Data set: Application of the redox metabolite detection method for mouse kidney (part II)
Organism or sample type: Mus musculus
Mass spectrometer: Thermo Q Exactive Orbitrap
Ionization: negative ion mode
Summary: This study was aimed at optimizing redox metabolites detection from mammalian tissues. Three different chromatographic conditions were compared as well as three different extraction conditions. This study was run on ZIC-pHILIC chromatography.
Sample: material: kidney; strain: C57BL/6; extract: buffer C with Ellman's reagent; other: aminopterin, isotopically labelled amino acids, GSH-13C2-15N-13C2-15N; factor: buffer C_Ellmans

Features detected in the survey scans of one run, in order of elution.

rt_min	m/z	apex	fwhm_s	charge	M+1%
4.81	290.013	2.3e5	3	-	-
4.81	105.020	1.7e5	6	-	-
4.81	372.957	1.6e5	6	-	-
4.81	309.984	1.6e5	6	-	-
4.81	284.268	1.3e5	7	-	-
4.81	258.092	1.2e5	10	-	-
4.81	483.898	1.1e5	6	-	-
4.81	415.099	1.1e5	13	-	-
4.84	257.970	7.6e5	16	-	-
4.84	199.170	7.5e5	101	-	-
4.84	244.066	3.6e5	16	-	-
4.84	425.989	2.9e5	28	-	-
4.84	99.009	2.2e5	7	-	-
4.84	128.035	2.2e5	16	-	-
4.84	174.002	2.1e5	10	-	-
4.84	327.045	2.0e5	7	-	-
4.84	201.002	1.9e5	12	-	-
4.86	395.000	6.6e5	16	-	-
4.86	414.096	6.4e5	28	-	-
4.86	458.903	3.5e5	34	-	-
4.86	247.011	2.3e5	12	-	-
4.86	259.970	2.1e5	4	-	-
4.86	177.979	2.0e5	12	-	-
4.86	112.986	1.4e5	10	-	-
4.86	267.233	1.4e5	7	-	-
4.86	277.995	1.3e5	4	-	-
4.86	229.980	1.1e5	4	-	-
4.86	279.039	1.1e5	4	-	-
4.86	233.986	1.1e5	6	-	-
4.88	319.013	2.0e5	19	-	-
4.88	410.150	1.8e5	23	-	-
4.88	281.018	1.6e5	12	-	-
4.88	138.002	6.7e5	55	-	-
4.88	112.017	2.6e5	15	-	-
4.88	306.058	1.7e5	22	-	-
4.88	201.992	1.7e5	10	-	-
4.88	86.000	1.7e5	6	-	-
4.88	235.171	1.6e5	5	-	-
4.88	344.036	1.5e5	12	-	-
4.88	103.999	1.4e5	7	-	-
4.88	239.059	1.0e5	3	-	-
4.88	382.966	8.6e4	6	-	-
4.91	265.148	3.0e5	38	-	-
4.91	147.045	2.7e5	12	-	-
4.91	171.103	2.4e5	13	-	-
4.91	129.056	2.3e5	23	-	-
4.91	309.034	2.0e5	15	-	-
4.91	228.951	1.5e5	9	-	-
4.91	277.943	1.3e5	4	-	-
4.91	647.022	1.2e5	10	-	-
4.91	316.040	1.1e5	9	-	-
4.93	258.004	1.7e5	6	-	-
4.93	174.099	9.7e5	20	-	-
4.93	154.985	5.5e5	23	-	-
4.93	241.217	4.6e5	16	-	-
4.93	101.061	3.8e5	45	-	-
4.93	487.132	3.8e5	16	-	-
4.93	395.008	2.7e5	6	-	-
4.93	123.015	2.5e5	19	-	-
4.93	794.939	2.4e5	23	-	-
4.93	460.901	1.9e5	17	-	-
4.93	116.960	1.7e5	6	-	-
4.93	123.986	1.5e5	6	-	-
4.93	394.893	1.5e5	6	-	-
4.93	300.038	1.4e5	4	-	-
4.93	243.985	1.3e5	9	-	-
4.93	395.174	1.1e5	7	-	-
4.93	326.188	9.9e4	6	-	-
4.95	446.098	9.7e4	13	-	-
4.96	553.004	2.9e5	29	-	-
4.96	80.965	2.8e5	12	-	-
4.96	328.045	1.7e5	22	-	-
4.96	171.015	1.6e5	12	-	-
4.96	228.001	1.5e5	4	-	-
4.96	175.010	1.4e5	6	-	-
4.96	130.023	1.4e5	7	-	-
4.96	587.996	1.3e5	6	-	-
4.96	555.021	1.2e5	6	-	-
4.96	411.123	1.2e5	6	-	-
4.96	165.997	1.1e5	6	-	-
4.96	367.006	8.8e4	7	-	-
4.96	258.092	8.7e4	3	-	-
4.98	608.066	1.7e5	13	-	-
4.98	90.971	1.2e5	7	-	-
4.98	324.094	1.1e5	6	-	-
4.98	481.972	9.7e4	15	-	-
4.98	499.972	9.5e4	4	-	-
5.01	277.995	1.6e5	4	-	-
5.01	327.045	1.5e5	11	-	-
5.01	239.060	1.3e5	3	-	-
5.01	227.071	1.1e5	6	-	-
5.01	117.056	1.1e5	6	-	-
5.01	312.171	8.7e4	4	-	-
5.03	394.931	4.0e5	12	-	-
5.03	228.205	1.4e5	7	-	-
5.03	352.991	1.3e5	16	-	-
5.05	151.040	2.8e5	34	-	-
5.05	104.043	2.3e5	12	-	-
5.05	182.995	1.9e5	20	-	-
5.05	200.010	1.7e5	6	-	-
5.05	154.087	1.7e5	12	-	-
5.05	255.032	1.3e5	4	-	-
5.05	144.030	1.3e5	6	-	-
5.05	395.015	1.2e5	13	-	-
5.05	262.984	1.1e5	7	-	-
5.05	277.019	9.1e4	4	-	-
5.05	365.975	9.0e4	7	-	-
5.07	333.094	1.7e5	9	-	-
5.08	336.073	3.1e5	13	-	-
5.08	93.035	2.8e5	45	-	-
5.08	245.078	2.7e5	13	-	-
5.08	834.905	2.6e5	28	-	-
5.08	763.565	2.2e5	12	-	-
5.08	245.114	1.8e5	23	-	-
5.08	128.997	1.8e5	7	-	-
5.08	379.101	1.5e5	7	-	-
5.08	425.060	1.2e5	6	-	-
5.08	251.104	1.1e5	12	-	-
5.08	661.019	1.1e5	3	-	-
5.08	563.039	9.8e4	19	-	-
5.10	254.698	2.7e5	15	-	-
5.10	257.993	5.4e5	8	-	-
5.10	258.000	2.4e5	10	-	-
5.10	287.923	1.7e5	4	-	-
5.10	75.009	1.5e5	15	-	-
5.10	395.174	1.3e5	4	-	-
5.10	314.198	1.1e5	4	-	-
5.10	394.908	1.1e5	7	-	-
5.10	261.996	1.0e5	10	-	-
5.10	226.009	9.8e4	6	-	-
5.13	76.970	7.4e5	74	-	-
5.13	89.020	4.8e5	16	-	-
5.13	71.014	3.4e5	9	-	-
5.13	108.004	1.7e5	9	-	-
5.13	137.941	1.4e5	9	-	-
5.13	89.014	1.2e5	9	-	-
5.13	352.971	1.1e5	7	-	-
5.13	401.082	1.0e5	7	-	-
5.13	395.054	9.4e4	3	-	-
5.15	84.009	2.3e5	44	-	-
5.15	224.083	1.2e5	6	-	-
5.18	116.960	1.9e5	51	-	-
5.18	245.030	1.8e5	13	-	-
5.18	227.071	1.4e5	7	-	-
5.18	300.038	1.2e5	4	-	-
5.18	239.140	1.2e5	9	-	-
5.20	583.015	3.9e5	25	-	-
5.20	172.958	2.9e5	16	-	-
5.20	219.014	1.7e5	12	-	-
5.20	235.121	1.3e5	6	-	-
5.20	171.066	1.1e5	9	-	-
5.20	223.028	9.0e4	3	-	-
5.20	277.995	8.5e4	7	-	-
5.22	166.054	5.9e5	95	-	-
5.22	136.028	4.9e5	19	-	-
5.22	417.951	3.4e5	35	-	-
5.22	432.921	2.2e5	13	-	-
5.22	137.941	2.1e5	6	-	-
5.22	182.999	2.0e5	6	-	-
5.22	395.008	1.8e5	13	-	-
5.22	343.968	1.7e5	31	-	-
5.22	235.170	1.6e5	4	-	-
5.22	232.993	1.3e5	12	-	-
5.22	262.153	1.2e5	6	-	-
5.22	237.062	1.1e5	4	-	-
5.22	576.917	1.0e5	16	-	-
5.22	382.965	8.2e4	12	-	-
5.25	586.994	5.0e5	20	-	-
5.25	115.040	3.3e5	248	-	-
5.25	294.179	1.8e5	6	-	-
5.25	344.036	1.7e5	5	-	-
5.25	228.951	1.3e5	9	-	-
5.25	394.923	1.3e5	6	-	-
5.25	267.233	1.2e5	6	-	-
5.25	72.993	1.2e5	16	-	-
5.25	225.997	1.2e5	7	-	-
5.25	308.990	9.2e4	7	-	-
5.27	122.968	1.4e5	13	-	-
5.27	241.145	9.0e4	4	-	-
5.27	276.982	7.9e4	4	-	-
5.30	293.052	4.3e5	13	-	-
5.30	87.045	3.2e5	144	-	-
5.30	189.058	2.4e5	15	-	-
5.30	263.041	1.7e5	19	-	-
5.30	250.144	1.3e5	7	-	-
5.30	144.030	1.2e5	9	-	-
5.30	258.000	1.2e5	10	-	-
5.32	595.011	5.3e5	28	1	36
5.32	89.002	2.6e5	12	-	-
5.32	172.987	2.4e5	10	-	-
5.32	197.006	2.3e5	9	-	-
5.32	418.942	2.0e5	5	-	-
5.32	159.985	1.8e5	7	-	-
5.32	237.062	1.7e5	3	-	-
5.32	244.051	1.6e5	16	-	-
5.32	856.889	1.5e5	18	-	-
5.32	587.996	1.5e5	6	1	43
5.32	228.205	1.4e5	9	-	-
5.32	133.087	9.7e4	7	-	-
5.32	405.065	9.1e4	9	-	-
